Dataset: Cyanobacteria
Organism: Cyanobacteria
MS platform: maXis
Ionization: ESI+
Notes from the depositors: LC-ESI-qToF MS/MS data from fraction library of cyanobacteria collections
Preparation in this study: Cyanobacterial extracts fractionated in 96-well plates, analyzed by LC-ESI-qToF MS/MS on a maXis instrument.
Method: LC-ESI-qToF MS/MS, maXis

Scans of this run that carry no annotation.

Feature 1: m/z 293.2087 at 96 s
107.0326 6.3
131.9837 6.5
134.9838 6.5
142.1222 13.4
160.1337 24.3
167.9537 6.3
173.1036 7.9
177.1297 6.6
179.9453 7.7
191.0720 6.5
197.0816 8.5
208.1295 6.3
216.0197 6.9
223.0719 7.7
224.9391 7.7
254.9002 6.3
256.1830 7.1
263.9354 6.6
273.2171 12.0
288.9774 7.2
291.2308 7.9
293.2091 100.0

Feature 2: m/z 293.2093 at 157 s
101.0037 6.6
143.1320 6.5
146.0319 6.3
160.1357 22.8
177.1640 7.6
180.0840 6.0
183.1032 6.5
193.0761 6.2
198.2144 6.7
205.0833 6.7
211.0474 6.2
214.9225 8.7
217.9187 7.9
219.1012 6.3
223.0895 6.7
249.1141 7.0
252.9730 7.3
270.8820 6.2
273.2205 12.5
275.2189 7.0
291.1842 9.6
293.2101 100.0

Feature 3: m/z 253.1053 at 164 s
99.9846 7.0
106.1247 8.9
121.1076 8.2
124.0287 8.4
134.9806 7.2
141.0308 6.8
147.0679 7.8
160.0724 11.3
165.0882 7.4
177.1272 6.8
179.1455 8.1
180.0656 7.0
181.0816 6.7
193.0843 16.7
199.1852 7.0
208.1382 7.8
215.0995 7.9
225.1034 6.7
233.0540 7.0
251.0902 12.3
251.1264 10.4
253.1053 100.0

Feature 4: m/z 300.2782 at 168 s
133.0978 5.8
140.1479 6.0
162.9765 3.6
185.0525 4.4
188.0775 4.7
211.0682 3.5
211.1198 3.8
219.1010 6.5
220.1040 8.9
221.1147 4.3
223.1342 4.9
224.1221 3.8
225.0734 3.5
240.9872 7.9
257.2487 7.1
261.1850 5.7
263.7373 4.2
280.2329 3.5
297.1422 3.9
298.1378 11.0
298.1996 3.8
300.2781 100.0

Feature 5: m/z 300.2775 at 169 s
129.0241 7.9
132.0614 8.3
145.1004 8.5
155.9925 7.6
169.0462 7.2
176.0666 8.3
179.9666 9.1
205.2031 8.3
206.1305 7.4
208.0978 7.6
210.1524 8.2
217.1265 7.9
220.1039 11.5
223.0959 9.1
223.1342 12.6
229.1275 8.0
239.2333 13.2
241.0464 8.5
257.2545 7.6
263.1291 10.9
287.1603 7.4
300.2770 100.0

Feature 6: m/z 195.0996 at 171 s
105.0695 6.4
115.0580 6.7
116.0054 6.4
122.0377 6.7
126.0500 7.8
131.0845 12.2
133.0006 6.4
133.1080 6.8
135.0207 7.0
135.1140 6.6
154.0279 7.0
160.0370 6.6
161.0657 6.4
166.0918 6.8
169.0151 6.4
171.0806 7.6
172.1154 8.0
174.0815 9.0
179.1060 24.8
181.0734 6.6
187.9847 7.1
195.0994 100.0

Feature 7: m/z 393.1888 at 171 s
109.0720 9.0
113.0456 8.1
166.0533 7.8
183.1195 9.6
194.1012 7.6
195.1056 8.6
209.1180 8.3
217.0854 10.3
222.9767 7.6
237.1113 9.0
243.1066 8.0
252.0972 10.9
257.1089 13.1
287.1131 7.6
289.1870 8.1
290.1793 10.1
300.2751 7.6
303.1241 18.7
346.1282 10.6
364.1295 7.8
391.2074 19.9
393.1904 100.0

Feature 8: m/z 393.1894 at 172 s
101.0078 4.9
153.0663 4.6
160.9924 4.8
177.0899 4.7
180.9101 4.7
191.0700 7.7
203.0538 4.7
245.0948 4.6
255.0312 4.8
257.1242 5.0
271.1278 5.8
291.1902 6.3
303.1183 7.3
311.1013 4.8
317.1348 7.1
322.8517 5.5
329.0630 5.0
343.1803 4.9
359.1271 4.8
391.1701 8.0
391.2075 9.5
393.1881 100.0

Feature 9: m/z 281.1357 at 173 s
150.0264 12.0
178.1214 21.4
190.0609 21.0
191.0802 10.2
193.1182 11.0
203.0991 17.9
205.1314 100.0
207.1029 10.0
213.0003 10.0
221.1530 10.0
227.0569 10.4
237.0518 10.0
239.0302 11.4
239.0855 10.0
242.0700 10.4
247.0738 13.0
257.1104 10.4
261.1560 10.4
265.0808 10.4
279.1146 12.8
279.1560 12.6
279.1886 27.9

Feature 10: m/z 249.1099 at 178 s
68.8801 3.9
90.9768 3.8
102.9488 3.8
106.0650 4.0
124.1237 4.0
133.0073 3.9
139.9692 5.4
140.1458 6.1
141.0258 4.6
153.0932 3.7
157.0827 3.7
162.9701 3.7
178.8204 4.3
187.1506 3.7
193.0517 3.7
200.0929 4.8
219.0833 4.2
228.0682 4.2
247.0912 4.0
247.1306 6.0
247.1643 5.2
249.1119 100.0

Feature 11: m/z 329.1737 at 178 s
85.0561 9.6
107.0551 10.2
116.0632 7.9
144.0499 10.9
145.1051 8.6
158.9462 9.4
159.1168 8.2
162.0525 19.3
169.0512 8.9
171.1064 9.7
173.0229 7.9
181.0545 8.2
190.0878 27.3
204.0671 8.1
210.0338 7.7
222.1215 8.6
236.0888 18.1
249.1673 10.1
259.1434 8.2
311.0905 8.6
327.1887 8.6
329.1705 100.0

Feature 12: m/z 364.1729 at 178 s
109.1042 9.6
144.0953 7.8
157.1052 7.8
163.0387 8.0
165.0894 8.6
195.0974 11.6
204.0955 8.5
208.0373 8.0
215.0232 8.1
223.1280 9.7
224.1218 8.1
230.1464 8.0
231.1164 9.1
285.1371 8.5
319.1011 9.7
319.1580 15.2
333.2268 8.5
334.1210 11.8
335.1219 8.9
359.1456 8.1
362.1650 8.8
364.1729 100.0

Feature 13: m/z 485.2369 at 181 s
119.0533 30.9
143.0486 29.1
199.1497 33.3
209.1378 33.9
214.1672 32.1
215.0493 36.4
225.1625 34.5
234.1147 33.9
251.1435 30.3
257.1292 51.5
319.1329 32.7
382.1312 29.7
412.2859 39.4
413.2686 58.8
428.2834 30.3
430.2943 30.9
441.3156 34.5
448.3033 59.4
456.2079 33.3
466.3223 75.1
470.2755 41.8
485.2322 100.0

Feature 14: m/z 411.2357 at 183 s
119.0902 6.5
165.0877 8.5
173.1137 6.0
199.1228 6.7
203.0364 6.4
207.0166 6.4
223.1295 6.1
262.1541 12.2
281.0757 9.3
290.0635 6.1
301.1855 6.2
325.2116 7.0
328.0706 6.5
333.2011 6.2
365.1933 25.8
366.1961 10.0
371.1411 9.6
385.1889 7.5
393.2273 10.0
409.2110 10.6
409.2502 8.4
411.2368 100.0

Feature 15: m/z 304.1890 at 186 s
125.0944 8.7
144.1096 9.2
145.0667 8.1
145.1012 7.9
149.0092 8.2
155.0185 7.7
158.1870 8.5
161.0579 8.1
176.1219 9.0
190.1185 9.8
197.1372 8.4
204.1183 8.7
212.1066 9.0
216.0427 9.5
217.9803 8.1
229.0924 10.1
235.1322 9.5
243.0056 9.0
258.1003 8.2
284.1165 7.9
286.2099 8.1
304.1866 100.0

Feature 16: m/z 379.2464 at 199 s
106.0425 2.1
161.1387 2.0
174.0548 5.2
176.0717 2.1
204.0625 3.4
207.0655 2.0
210.0829 2.1
223.1018 2.1
239.0822 2.0
248.0912 5.9
250.1067 2.7
279.1188 2.1
286.2032 2.0
305.2257 2.2
319.1523 2.5
332.1949 2.1
360.1985 2.0
361.1924 2.8
365.1702 3.5
377.1634 2.1
377.2296 29.9
379.2463 100.0

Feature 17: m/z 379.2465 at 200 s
104.0623 1.5
106.0795 1.3
191.0389 1.3
204.0649 5.1
205.0691 2.3
222.9737 1.5
233.2208 1.4
239.0825 1.3
250.1025 1.7
254.8692 1.4
266.0991 1.7
278.0991 1.4
289.1971 1.4
290.1624 1.3
292.1656 1.7
297.1010 1.3
301.1550 1.4
305.1774 1.9
316.1633 1.3
341.2220 1.3
377.2289 15.4
379.2473 100.0

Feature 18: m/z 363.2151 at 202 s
107.0860 1.6
109.1009 1.6
129.0963 2.0
135.1131 1.6
137.0490 1.6
169.1029 1.6
178.0464 2.5
233.0899 2.2
237.1187 1.6
264.0923 2.8
265.1420 2.8
267.0410 1.8
267.0702 2.4
279.1211 2.5
287.1195 2.1
287.1634 1.7
292.2011 2.4
317.2094 2.0
318.6996 1.8
318.8026 1.7
331.2248 1.9
363.2143 100.0

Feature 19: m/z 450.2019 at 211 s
109.1029 7.6
161.0224 6.9
171.1791 6.9
172.0315 7.1
178.0493 13.1
182.9494 7.3
212.1556 8.2
218.0476 8.5
218.1093 7.4
279.6928 9.2
292.1990 9.8
304.1035 8.2
318.2127 7.3
349.1771 7.7
371.8927 7.4
397.2175 9.2
412.2162 7.6
414.1577 7.3
420.2369 12.4
440.6968 8.3
447.2706 10.7
450.2013 100.0

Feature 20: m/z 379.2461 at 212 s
110.9752 4.5
178.0440 4.5
234.0719 5.8
236.1383 7.5
241.1015 3.9
242.1314 3.9
248.0906 9.8
250.1039 6.9
273.1394 4.1
285.0494 3.9
299.1583 5.7
301.1336 4.2
306.0777 4.0
319.1683 4.4
330.8189 3.9
333.1590 3.9
335.1762 4.3
346.6570 4.8
370.1603 4.4
377.1974 6.6
377.2285 9.0
379.2452 100.0

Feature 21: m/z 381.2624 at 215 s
133.1035 3.3
138.9445 3.9
151.0759 3.1
170.0952 3.0
177.1345 3.6
179.8567 3.0
197.0476 3.0
204.0595 4.6
221.1170 3.4
227.0804 2.9
238.8328 3.1
250.1017 4.3
253.0833 3.5
264.0833 4.2
264.1351 3.6
316.1891 3.2
335.1834 3.0
353.1954 2.9
361.2044 3.0
365.2230 3.2
379.2446 48.2
381.2616 100.0

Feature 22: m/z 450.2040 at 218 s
140.1032 0.7
175.0486 0.7
184.0087 0.8
190.0525 0.7
191.1073 0.7
195.0723 0.8
211.0242 0.7
214.1107 0.7
263.1723 0.7
304.1383 0.7
314.1298 0.8
315.1852 0.7
360.1906 0.7
363.1688 0.8
369.1542 1.1
393.7078 1.0
404.1960 1.3
414.2308 1.0
425.1676 0.7
434.6940 0.7
436.8665 0.7
450.2026 100.0

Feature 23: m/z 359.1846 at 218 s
95.0855 7.9
151.1151 8.3
155.1087 8.1
157.0826 8.1
170.0330 8.3
187.0334 7.9
195.1028 8.1
199.0386 7.4
201.0198 8.8
202.0169 8.6
206.0815 8.8
224.0948 9.3
245.1131 8.3
257.1546 8.3
263.1401 9.3
268.1311 8.4
269.1045 9.4
281.1644 8.1
324.2255 8.4
329.1742 12.4
357.2351 10.1
359.1825 100.0

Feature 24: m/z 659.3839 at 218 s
135.9492 11.7
157.1050 10.3
247.1265 12.1
249.0850 12.3
251.0929 14.3
255.0933 29.2
273.1025 15.5
285.1023 15.5
294.9811 12.9
328.2255 10.3
331.1579 24.6
348.1851 10.3
349.1692 18.3
355.1810 13.9
360.1894 14.5
463.2169 11.1
465.1847 11.7
479.1936 11.7
561.3022 12.9
616.1265 10.3
657.3687 11.5
659.3770 100.0

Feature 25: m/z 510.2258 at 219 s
111.0863 9.0
186.0934 8.7
199.0440 9.2
201.0986 9.7
204.1122 9.9
215.0695 9.9
250.1729 10.2
260.0936 9.2
295.0543 8.8
324.0676 14.6
336.0608 10.9
350.0697 24.5
352.0906 10.4
363.1365 11.9
433.2056 9.7
460.1880 19.9
464.2148 9.0
492.2094 36.9
494.2051 16.8
507.2069 9.2
508.2445 77.2
510.2249 100.0

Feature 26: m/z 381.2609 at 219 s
105.0712 10.6
135.1174 8.6
209.0282 9.7
237.0432 8.6
245.1128 8.6
248.0898 10.8
249.1574 8.8
251.1100 9.7
264.0994 17.7
269.0975 10.4
273.1852 9.5
283.1190 9.9
284.1160 9.7
300.9987 9.9
302.1218 9.3
308.1139 9.9
325.1180 12.1
342.0817 10.4
379.1763 9.1
379.2037 11.6
379.2436 89.7
381.2601 100.0

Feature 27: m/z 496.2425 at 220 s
119.0880 6.8
155.1062 5.8
173.1504 6.3
207.0968 5.9
249.1231 6.4
256.0200 6.1
287.1160 7.1
310.1258 6.2
330.3126 6.2
331.9855 6.3
332.2139 6.4
342.1447 5.8
348.1815 7.7
398.1462 7.1
466.2583 6.7
478.1750 5.9
478.2336 22.4
479.2343 11.1
480.2314 12.6
493.2664 6.7
494.2244 41.8
496.2434 100.0

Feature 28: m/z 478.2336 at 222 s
110.8664 4.0
123.1172 4.6
146.0631 4.3
155.0396 4.3
168.0541 4.1
204.0616 4.0
207.1344 3.9
210.0830 4.1
267.1094 4.3
277.0905 4.0
278.2145 5.7
279.1911 3.8
321.1556 4.3
376.0416 4.0
411.2642 3.9
418.1861 6.6
421.1774 3.9
426.2276 4.3
458.2802 4.2
476.2104 7.2
476.2534 6.3
478.2336 100.0

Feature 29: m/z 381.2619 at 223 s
124.0838 4.2
146.0461 4.8
163.0081 4.1
171.0640 8.3
171.1168 4.7
173.0780 8.8
185.1307 4.0
205.0716 4.0
215.0756 4.2
250.1000 7.0
251.0837 4.5
251.1169 5.2
265.0837 5.9
278.1080 4.3
279.1369 5.0
281.1225 4.2
295.3642 5.1
316.1576 6.4
319.2071 4.6
324.1684 5.0
379.2449 30.5
381.2606 100.0

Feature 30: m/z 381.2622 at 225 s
130.0519 4.1
144.0808 4.2
171.0616 14.0
190.1100 4.9
206.0700 4.3
224.0441 4.0
227.8936 4.2
250.1037 4.7
251.1402 4.4
264.1609 4.0
275.1325 3.9
279.0974 4.4
281.1402 3.9
322.0863 4.7
339.6719 3.9
340.0350 4.9
350.2040 4.0
352.0235 3.9
363.2292 5.3
379.2047 7.8
379.2461 23.6
381.2617 100.0

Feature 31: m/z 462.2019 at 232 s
187.1422 6.6
189.1592 6.9
198.1900 11.5
223.1040 8.5
223.1604 7.6
224.1990 8.1
225.0699 9.3
272.2095 8.7
308.8970 6.9
314.1474 7.3
326.1379 7.2
335.2199 7.8
384.2929 6.9
386.2457 7.8
391.6573 7.8
409.2101 10.6
412.2931 6.9
418.6893 7.3
427.2310 10.8
428.1597 7.2
446.2322 7.0
462.2018 100.0

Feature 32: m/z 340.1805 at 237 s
113.1153 6.6
120.0128 6.9
133.1084 6.2
223.1073 6.5
227.1617 5.8
230.0952 6.9
247.1582 6.9
253.0848 6.8
256.0872 5.9
262.1510 15.3
263.1986 8.9
275.1991 11.8
275.7143 5.8
278.1404 11.6
278.2144 5.9
279.2210 7.6
280.1613 28.0
292.2029 9.6
294.1747 8.2
312.1847 12.8
330.1859 7.7
340.1807 100.0

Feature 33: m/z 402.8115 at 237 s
224.1478 4.9
243.1735 15.1
244.1789 4.8
259.1898 10.7
260.1980 5.2
275.2008 100.0
275.7032 42.2
276.2036 7.4
312.1838 5.7

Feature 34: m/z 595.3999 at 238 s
262.1485 4.8
278.2107 5.8
279.2147 5.2
280.1573 13.1
294.1740 25.9
295.1785 7.9
312.1852 23.9
313.1853 6.6
340.1803 100.0
341.1831 20.7
358.1899 15.9
595.3992 4.9

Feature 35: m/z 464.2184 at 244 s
124.8407 3.6
178.0813 5.0
193.0958 3.8
218.0477 3.4
223.0476 3.5
261.1526 3.9
265.1160 3.8
312.1932 3.9
320.1041 3.5
339.7265 3.6
348.1852 4.0
366.1669 4.0
376.9174 3.6
383.9538 4.0
387.1576 4.5
406.2189 4.1
414.1954 3.5
428.8849 3.5
449.2724 3.7
461.2302 4.3
462.2301 17.4
464.2174 100.0

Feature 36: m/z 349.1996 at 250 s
148.0901 6.4
153.0219 6.0
176.0744 6.4
199.1174 5.3
207.1686 5.2
212.1066 5.3
222.0474 5.2
224.1017 5.2
229.1032 6.1
249.0718 8.1
279.2103 9.6
283.1850 5.2
289.0345 5.5
293.0776 5.2
296.6893 6.1
307.1338 6.0
309.2122 5.2
310.2348 5.4
334.1211 5.9
347.2232 16.1
347.2565 7.9
349.1975 100.0

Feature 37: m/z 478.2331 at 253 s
134.0649 5.0
143.1461 5.2
162.0163 5.2
236.0947 5.5
239.1005 5.9
243.1699 5.2
246.0766 5.7
261.0334 5.4
265.0857 5.2
278.2094 10.6
279.0843 6.6
297.2068 5.9
301.0992 5.1
337.1939 5.0
340.2188 5.1
360.2549 5.1
391.1732 5.1
394.1778 5.7
395.1859 4.8
471.1132 5.5
476.2115 5.9
478.2320 100.0

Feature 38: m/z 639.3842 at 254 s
166.0812 6.2
195.0806 8.8
215.9987 6.3
271.2027 8.6
278.2141 18.4
291.1864 6.8
313.1608 7.9
326.2531 6.3
329.1636 8.8
331.1871 100.0
331.2284 9.1
332.1881 19.6
333.1957 6.3
353.2531 8.9
383.2523 10.5
384.2462 7.4
385.1559 6.9
425.1513 7.3
441.2444 7.1
558.1181 6.8
590.2419 8.6
602.3729 8.0

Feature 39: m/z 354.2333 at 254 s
137.0837 26.6
146.9853 27.2
162.0820 25.5
173.0570 28.2
192.0739 26.6
223.8922 23.9
224.2168 22.8
242.2088 29.3
244.0238 23.9
246.0453 24.5
259.2114 25.0
260.9432 23.9
278.2113 89.1
282.1708 25.0
284.1262 25.5
291.1522 25.0
295.0015 29.3
320.2178 23.4
334.6627 25.5
336.1859 29.3
352.1654 25.5
354.2363 100.0

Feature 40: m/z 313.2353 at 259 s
68.9346 8.8
109.1031 7.8
138.9729 8.5
161.1009 8.1
189.2252 10.4
190.0555 10.9
197.0228 8.3
211.0734 9.0
227.9422 8.5
245.1072 8.6
249.1109 8.6
249.2303 7.9
255.1392 9.0
265.8686 8.5
275.1463 8.6
277.2173 11.4
284.1134 9.8
293.2131 13.8
294.2348 8.1
295.2209 8.3
311.2281 13.8
313.2365 100.0

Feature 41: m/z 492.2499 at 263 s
120.0889 2.8
147.0408 3.9
147.0963 2.6
186.0847 2.3
207.1024 2.3
209.0715 2.3
278.2138 5.3
280.0723 2.2
284.0692 2.2
294.1799 2.2
315.1788 2.4
391.1848 2.6
417.1962 2.7
432.5268 2.2
438.7023 2.3
456.2773 2.8
464.2622 2.3
479.9123 2.3
485.6704 2.3
489.2700 5.0
490.2870 2.2
492.2490 100.0

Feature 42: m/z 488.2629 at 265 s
147.1181 47.5
191.0605 52.5
216.0805 40.8
217.0703 36.7
218.0535 51.7
233.0467 39.2
238.0186 43.3
277.1099 41.7
288.9192 44.2
307.8732 39.2
351.1096 38.3
353.9864 45.0
355.4255 40.0
364.9037 46.7
376.3496 38.3
399.8672 38.3
402.6972 47.5
435.0509 40.8
458.6969 39.2
469.2879 37.5
476.7140 42.5
488.2619 100.0

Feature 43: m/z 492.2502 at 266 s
109.0302 1.6
109.0697 1.4
128.9538 1.7
147.1157 1.7
189.0471 1.9
205.0801 1.8
220.9367 1.5
225.1028 1.6
237.1477 2.0
256.0678 1.8
278.2086 1.9
321.1231 1.4
380.8720 1.9
420.9032 1.5
423.0942 1.5
424.2615 1.7
456.2665 4.3
457.2408 1.6
478.2408 1.5
481.7104 2.2
490.2812 1.8
492.2495 100.0

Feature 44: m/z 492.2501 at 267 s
192.1099 1.2
231.0527 0.5
260.0881 0.6
278.2143 0.6
281.1424 0.6
288.9361 0.6
376.8633 0.5
427.1599 0.5
445.7407 0.5
451.2441 0.6
460.2667 0.6
478.2272 0.8
479.7339 0.6
484.2335 0.6
490.2800 0.7
492.2502 100.0

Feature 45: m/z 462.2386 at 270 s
133.0693 2.5
157.0429 2.9
174.0997 3.0
181.0625 2.5
219.0952 4.4
248.1100 2.7
264.1484 3.3
276.1373 3.1
284.1904 2.6
295.9632 2.7
305.1806 2.9
325.9192 3.1
330.8882 3.6
339.1922 2.6
349.6686 2.7
349.8621 2.5
363.2071 2.5
427.0576 2.8
460.2765 2.5
460.3440 3.4
460.7326 2.6
462.2391 100.0

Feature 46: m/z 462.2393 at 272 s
137.0699 2.3
166.0736 2.6
220.0121 2.2
224.1248 2.2
247.0860 3.0
289.1765 2.2
309.0826 2.9
330.3164 2.3
339.1993 2.6
347.1503 2.6
351.4194 2.8
352.1920 2.6
392.6743 2.3
411.2517 2.2
427.2133 2.6
428.2260 3.7
428.2549 3.2
433.2354 2.6
442.1898 2.8
459.2520 2.7
460.2228 5.3
462.2392 100.0

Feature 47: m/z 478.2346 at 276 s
137.0589 0.6
164.1062 1.1
182.0839 0.6
192.1018 0.7
318.0873 1.5
318.1241 0.7
392.2050 0.6
450.2430 0.6
461.2189 0.5
475.2223 0.7
476.2116 0.8
476.2955 0.5
478.2346 100.0

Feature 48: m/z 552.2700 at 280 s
115.9581 2.1
161.0982 1.3
243.1420 1.6
279.2107 1.4
339.1920 1.5
378.2089 1.5
419.0194 1.5
447.7807 1.7
458.2820 1.9
470.8239 1.4
471.1003 1.7
492.2484 12.8
493.2555 3.9
494.2458 3.0
494.3329 1.5
495.2507 3.7
503.6512 1.6
505.2270 1.7
546.9397 1.5
549.3274 1.6
550.2563 1.7
552.2701 100.0

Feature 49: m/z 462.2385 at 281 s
93.0726 10.8
101.0596 9.7
119.0880 9.7
167.0442 8.6
168.0668 10.4
179.0811 8.9
229.0728 8.7
241.9984 8.7
246.9702 8.7
249.1200 9.9
262.1533 9.3
309.9892 8.6
361.2337 8.4
382.2245 9.7
427.2263 25.1
429.2440 8.4
432.2995 9.3
438.6901 8.6
442.2188 9.1
460.2279 27.7
460.2653 19.1
462.2368 100.0

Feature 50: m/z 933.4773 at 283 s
478.2345 100.0
479.2367 24.1
480.2321 27.2
481.2344 6.4

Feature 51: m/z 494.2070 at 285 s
137.0582 5.4
179.1504 8.3
191.1459 6.1
192.1017 8.3
199.0864 6.8
238.0709 7.3
253.0043 6.2
268.9954 6.0
280.1591 5.8
291.0574 6.0
372.7031 7.7
381.2488 6.4
398.2376 7.4
398.6547 8.0
404.1442 5.5
424.2222 6.5
438.1736 7.0
448.1681 6.0
491.2518 6.7
491.7401 6.5
492.2472 100.0
494.2071 73.3

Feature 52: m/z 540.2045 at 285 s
226.9786 10.8
264.1408 14.4
280.1592 13.0
312.1844 11.5
343.1945 11.5
360.1651 18.8
364.0895 13.5
364.1953 11.8
374.2028 19.0
392.2136 13.8
405.7659 12.1
432.1898 16.4
434.2029 12.5
438.1710 29.2
440.1654 20.2
457.1898 12.0
494.1963 100.0
495.2016 27.0
496.1999 26.7
497.1968 23.8
538.2542 27.9
540.2092 13.3

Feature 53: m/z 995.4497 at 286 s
432.1971 26.2
433.1962 8.9
434.1953 8.4
438.1737 47.4
439.1755 13.5
440.1649 7.9
456.1834 8.4
458.1810 7.1
478.2334 49.3
479.2348 18.9
480.2339 17.2
494.2004 48.1
495.1997 11.8
496.1957 24.3
497.1985 6.2
538.2545 17.5
539.2601 8.6
540.2034 100.0
541.2067 29.5
542.2026 34.0
543.1989 14.0
544.2059 7.5

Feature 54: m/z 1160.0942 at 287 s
424.2245 5.7
456.2494 10.4
475.2250 93.7
475.7262 57.2
476.2246 100.0
476.7257 40.0
477.2246 27.6
477.7259 13.7
478.2234 9.1
494.1977 8.0
702.8450 25.8
703.3461 18.9
703.8490 34.9
704.3470 28.1
704.8459 19.4
705.3481 10.3
931.4692 5.5

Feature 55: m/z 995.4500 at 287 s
410.1761 8.7
432.1990 25.9
433.2054 7.3
434.2023 9.0
435.1918 6.2
438.1709 50.3
439.1757 8.7
440.1702 16.3
441.1793 5.1
476.1930 8.2
478.2337 70.4
480.2254 13.5
481.2339 5.5
494.1982 38.6
495.2047 5.9
496.1958 16.0
538.2508 20.9
539.2526 14.4
540.2034 100.0
541.2059 21.7
542.2000 40.5
543.2073 8.3

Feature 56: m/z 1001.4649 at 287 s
434.1941 4.4
435.1954 4.4
440.1690 6.3
478.2329 100.0
479.2362 30.9
480.2304 28.3
481.2315 8.4
494.1959 6.1
496.1971 6.0
540.2018 6.2
542.2017 14.8
543.2053 6.1
546.2192 6.2

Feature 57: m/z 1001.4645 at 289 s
434.1898 5.8
440.1706 6.4
478.2333 100.0
479.2362 22.2
480.2319 31.2
481.2294 7.7
494.2014 5.3
496.1954 6.6
540.2045 8.8
541.2079 4.3
542.2017 11.9
543.2021 5.7
546.2175 6.0

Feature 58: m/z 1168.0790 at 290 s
420.2726 26.0
424.2229 67.9
425.2283 19.7
426.2238 19.3
456.2487 82.9
458.2505 46.1
475.2192 23.7
478.2312 34.4
483.2083 100.0
483.7113 49.1
484.2126 84.5
484.7136 34.5
485.2091 19.0
510.1717 55.4
513.1765 23.7
710.8375 31.0
711.3369 41.5
711.8320 60.9
712.3279 31.5
712.8294 43.9
713.3309 41.5
713.8385 28.8

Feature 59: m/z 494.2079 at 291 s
107.0528 5.0
185.1331 4.9
188.0086 3.9
206.1012 5.1
218.1737 4.4
223.0680 4.4
281.1387 4.1
286.3271 4.2
388.1208 3.8
407.2255 4.0
420.1844 4.0
458.2533 4.2
459.2932 4.1
461.2398 3.8
466.2299 3.4
467.1861 3.8
478.2526 4.7
491.2675 4.3
491.7536 6.1
492.2436 13.7
494.2053 100.0

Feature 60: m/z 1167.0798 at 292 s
424.2244 57.4
426.2184 26.7
456.2516 52.2
476.2253 45.7
476.7200 36.3
477.2221 37.3
477.7209 43.0
478.2229 40.4
483.2093 94.5
483.7134 40.4
484.2117 43.3
484.7065 25.3
510.1693 100.0
512.1694 27.4
513.1719 26.9
706.3468 32.0
706.8470 25.5
711.3271 30.5
711.8303 51.0
712.3364 45.6
712.8342 52.1
713.3469 31.0

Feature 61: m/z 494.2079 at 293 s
126.0037 4.2
147.0478 5.1
149.0611 3.1
170.0456 4.1
171.0773 3.7
212.0770 5.1
253.1082 3.4
278.1206 5.1
302.1042 3.8
360.1635 4.1
393.1900 3.3
401.2284 5.1
418.2449 5.2
440.1449 3.3
441.9753 4.2
446.2021 5.1
451.3151 3.4
466.1966 3.6
490.2763 3.9
490.8448 3.3
492.2469 11.5
494.2066 100.0

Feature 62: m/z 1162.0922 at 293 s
424.2246 9.7
456.2491 11.9
475.2246 100.0
475.7261 73.9
476.2245 80.4
476.7249 48.6
477.2243 22.2
477.7238 14.4
478.2276 5.4
483.2243 5.2
483.7062 4.9
494.1952 8.4
702.8461 26.0
703.3461 23.5
703.8441 54.9
704.3443 23.7
704.8479 20.8
705.3456 13.3
705.8492 9.9
706.3502 6.5
931.9721 5.6
932.4679 5.5

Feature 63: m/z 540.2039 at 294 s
133.9543 10.5
180.0329 9.9
199.9773 13.4
238.0462 10.3
280.1626 10.1
294.1763 13.4
312.1850 20.5
362.1571 11.6
374.1949 20.3
374.2461 9.9
410.1777 10.8
415.9048 10.3
424.2161 11.2
432.1974 42.0
438.1787 27.0
440.1613 20.5
456.2751 10.3
487.1933 11.4
494.1986 100.0
495.2031 28.4
496.1948 34.3
540.2032 23.5
